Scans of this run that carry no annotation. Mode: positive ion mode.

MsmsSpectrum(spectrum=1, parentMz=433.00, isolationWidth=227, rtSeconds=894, peak_list=[(55.055,100),(100.116,75),(73.047,53),(91.059,41),(91.063,34),(83.093,30),(81.077,30),(67.054,27),(98.988,26),(95.090,21),(57.070,19),(210.149,19),(223.064,19),(225.043,17),(79.059,17),(285.010,17),(105.071,17),(69.070,17),(355.070,16),(182.154,14),(111.044,14),(109.101,13),(93.074,13),(83.057,11),(299.062,11),(82.073,11),(359.029,10),(209.012,10),(100.079,10),(89.066,10),(71.086,9),(227.176,9),(133.086,9),(171.120,8),(119.086,8),(107.087,8)])

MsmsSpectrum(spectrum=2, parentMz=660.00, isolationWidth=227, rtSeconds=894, peak_list=[(100.116,100),(182.154,47),(91.060,37),(210.149,32),(549.488,29),(83.093,21),(209.165,21),(55.055,21),(57.070,19),(87.050,15),(95.090,15),(81.077,14),(111.044,13),(69.070,13),(71.086,12),(550.492,12),(59.049,12),(128.071,11),(89.066,11),(67.054,11),(109.101,8),(101.118,7),(93.074,7),(139.087,7),(590.427,6),(59.061,6),(140.071,6),(100.079,6),(183.158,6),(107.087,6),(226.192,5),(121.101,5),(79.059,5),(133.086,5),(546.401,5),(105.071,5)])

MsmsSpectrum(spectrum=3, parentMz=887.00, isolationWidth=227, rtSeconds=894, peak_list=[(89.066,100),(95.090,54),(87.050,53),(164.921,49),(81.077,46),(149.060,44),(91.060,43),(101.062,41),(109.101,40),(128.954,33),(121.101,30),(227.201,29),(83.093,29),(167.980,28),(385.179,28),(71.086,28),(107.087,27),(93.074,26),(86.103,25),(133.086,25),(117.091,23),(97.068,21),(135.117,20),(123.117,20),(119.086,20),(97.105,20),(105.071,19),(103.078,19),(115.076,18),(123.081,18),(79.059,17),(133.101,16),(85.108,16),(99.084,16),(147.117,15),(125.096,14)])

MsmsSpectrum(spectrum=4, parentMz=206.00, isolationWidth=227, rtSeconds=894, peak_list=[(100.116,100),(163.039,78),(95.054,32),(55.055,31),(149.024,19),(79.059,18),(91.060,18),(57.070,17),(83.093,17),(107.050,17),(67.054,16),(81.077,16),(65.039,16),(95.090,15),(69.070,15),(63.023,15),(135.044,14),(71.086,14),(51.023,13),(105.071,13),(98.988,12),(77.041,12),(53.039,12),(78.999,12),(105.046,12),(109.101,11),(133.029,10),(92.031,9),(93.074,8),(107.087,7),(121.101,7),(85.108,7),(97.105,7),(164.042,7),(105.035,6),(59.049,6)])

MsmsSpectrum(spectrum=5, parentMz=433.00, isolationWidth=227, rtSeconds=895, peak_list=[(55.055,100),(100.116,71),(91.060,37),(83.093,31),(81.077,27),(67.054,25),(98.988,24),(95.090,22),(57.070,21),(73.047,20),(79.059,19),(210.149,17),(69.070,17),(105.071,17),(91.063,15),(182.154,15),(93.074,13),(109.101,13),(111.044,12),(83.057,11),(82.073,11),(100.079,10),(89.066,10),(71.086,9),(227.176,8),(121.101,8),(119.086,8),(95.054,8),(343.307,8),(87.050,7),(107.087,7),(133.086,7),(171.120,7),(225.043,7),(223.064,7),(97.105,7)])

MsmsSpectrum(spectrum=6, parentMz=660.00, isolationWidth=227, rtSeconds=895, peak_list=[(100.116,100),(182.154,48),(91.060,38),(210.149,32),(549.488,31),(83.093,22),(55.055,20),(57.070,20),(209.165,19),(95.090,14),(71.086,13),(87.050,13),(111.044,13),(81.077,13),(59.049,12),(128.071,12),(550.492,12),(69.070,12),(67.054,11),(89.066,11),(93.074,8),(139.087,8),(109.101,7),(140.071,7),(101.118,7),(79.059,6),(183.158,6),(100.079,6),(133.086,6),(59.061,6),(107.087,6),(226.192,6),(121.101,5),(546.401,5),(105.071,5),(97.105,4)])

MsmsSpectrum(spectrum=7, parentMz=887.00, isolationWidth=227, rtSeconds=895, peak_list=[(89.066,100),(149.060,55),(87.050,51),(95.090,48),(81.077,42),(91.060,42),(164.921,40),(109.101,37),(101.062,35),(71.086,32),(128.954,30),(133.086,27),(83.093,27),(121.101,26),(107.087,26),(167.980,25),(93.074,24),(385.179,23),(86.103,22),(227.201,22),(117.091,21),(85.108,20),(97.105,19),(97.068,18),(123.117,18),(135.117,18),(105.071,18),(119.086,18),(105.035,18),(103.078,18),(149.024,17),(123.081,16),(115.076,15),(79.059,14),(99.084,14),(133.101,13)])

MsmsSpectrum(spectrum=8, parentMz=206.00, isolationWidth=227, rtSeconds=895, peak_list=[(100.116,100),(163.039,87),(95.054,34),(55.055,32),(91.060,20),(79.059,18),(57.070,18),(149.024,18),(107.051,18),(95.090,18),(63.023,17),(135.044,17),(65.039,16),(83.093,16),(81.077,16),(53.039,15),(67.054,15),(105.071,15),(77.041,14),(133.029,14),(69.070,14),(71.086,13),(51.023,12),(92.031,12),(98.988,12),(105.046,11),(78.999,11),(109.101,11),(105.035,9),(164.042,8),(121.101,8),(123.117,7),(97.105,7),(93.074,7),(135.117,7),(107.087,7)])

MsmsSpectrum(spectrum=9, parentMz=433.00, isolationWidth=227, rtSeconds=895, peak_list=[(55.055,100),(100.116,70),(91.060,44),(83.093,31),(67.054,28),(81.077,28),(98.988,25),(95.090,23),(57.070,21),(105.071,20),(210.149,20),(79.059,19),(69.070,15),(182.154,15),(93.074,13),(111.044,13),(73.047,12),(89.066,12),(109.101,12),(83.057,11),(82.073,11),(71.086,10),(100.079,9),(133.086,9),(95.054,8),(227.175,8),(119.086,8),(107.087,8),(91.063,8),(171.120,8),(121.101,7),(343.307,7),(87.050,7),(85.108,6),(97.105,6),(123.117,6)])

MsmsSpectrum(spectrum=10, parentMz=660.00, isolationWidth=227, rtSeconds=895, peak_list=[(100.116,100),(182.154,47),(91.060,37),(549.488,30),(210.149,30),(57.070,23),(83.093,22),(55.055,21),(209.165,20),(71.086,16),(81.077,16),(95.090,15),(69.070,13),(59.049,13),(111.044,13),(89.066,12),(550.492,12),(87.050,12),(67.054,11),(128.071,11),(93.074,8),(139.087,7),(109.101,7),(101.118,7),(59.061,6),(107.087,6),(79.059,6),(100.079,6),(133.086,6),(140.071,6),(121.101,6),(226.192,5),(183.158,5),(85.108,5),(97.105,5),(105.071,5)])

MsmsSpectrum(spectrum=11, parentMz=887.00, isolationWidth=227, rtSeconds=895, peak_list=[(89.066,100),(149.060,58),(87.050,46),(95.090,42),(71.086,36),(164.921,35),(81.077,32),(91.060,32),(109.101,29),(133.086,28),(101.062,28),(149.024,28),(128.954,24),(85.108,24),(167.980,22),(107.087,21),(83.093,20),(121.101,20),(193.050,19),(105.035,19),(93.074,19),(86.103,17),(850.612,17),(117.091,16),(123.117,16),(103.078,15),(806.587,15),(119.086,15),(97.105,15),(97.068,14),(135.117,14),(227.201,14),(105.071,13),(385.179,13),(115.076,12),(85.072,12)])

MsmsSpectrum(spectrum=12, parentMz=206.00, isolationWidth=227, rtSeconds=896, peak_list=[(100.116,100),(163.039,96),(95.054,35),(55.055,31),(149.024,21),(79.059,20),(83.093,20),(57.070,20),(91.060,19),(107.051,19),(67.054,17),(95.090,17),(81.077,17),(135.044,16),(63.023,16),(71.086,16),(53.039,16),(105.071,16),(69.070,15),(133.029,14),(65.039,14),(78.999,14),(77.041,13),(51.023,12),(109.101,12),(105.046,12),(92.031,12),(98.988,11),(107.087,9),(164.042,9),(97.105,9),(85.108,9),(93.074,8),(121.101,8),(105.035,8),(123.117,7)])

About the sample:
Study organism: Air samples (PM2.5)
MS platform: Q Exactive HF-X
Preparation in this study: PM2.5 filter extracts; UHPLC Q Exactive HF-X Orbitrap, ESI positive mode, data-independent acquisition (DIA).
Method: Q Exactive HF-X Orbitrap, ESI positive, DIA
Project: MCOH LC-Orbitrap HRMS ESI+ POC Dataset
